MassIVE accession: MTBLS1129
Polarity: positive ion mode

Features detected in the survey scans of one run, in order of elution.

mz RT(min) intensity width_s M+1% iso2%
612.578 4.06 1.9e4 2 - -
612.190 4.06 1.5e4 2 - -
759.974 4.06 1.3e4 2 119 -
761.464 4.06 1.2e4 2 - -
613.181 4.06 1.1e4 2 - -
613.974 4.06 1.0e4 2 - -
608.382 4.06 9.2e3 2 - -
750.209 4.06 7.1e3 3 127 -
608.582 4.06 7.1e3 2 - -
612.387 4.06 6.3e3 2 - -
622.183 4.06 5.3e3 2 - -
608.179 4.06 5.1e3 2 - -
609.373 4.06 5.0e3 2 - -
608.785 4.06 4.5e3 1 - -
762.703 4.06 4.3e3 2 - -
613.379 4.06 4.2e3 2 - -
614.176 4.06 4.2e3 2 - -
513.653 4.06 3.6e3 2 - -
755.966 4.06 3.6e3 1 - -
513.821 4.06 2.8e3 1 - -
616.173 4.06 2.6e3 2 - -
621.385 4.07 2.1e4 3 - -
771.233 4.07 2.0e4 2 50 -
620.995 4.07 1.6e4 2 - -
770.980 4.07 1.3e4 2 130 -
772.472 4.07 1.3e4 2 50 -
621.986 4.07 1.2e4 2 - -
622.574 4.07 1.1e4 2 - -
622.778 4.07 8.5e3 3 - -
617.388 4.07 8.4e3 3 - -
520.991 4.07 6.2e3 3 - -
616.989 4.07 5.5e3 2 - -
618.180 4.07 4.8e3 2 - -
618.377 4.07 4.7e3 1 - -
521.654 4.07 4.6e3 1 70 -
520.822 4.07 4.5e3 2 115 -
622.979 4.07 4.3e3 2 - -
773.717 4.07 4.2e3 2 - -
617.976 4.07 4.1e3 1 - -
520.165 4.07 3.6e3 2 - -
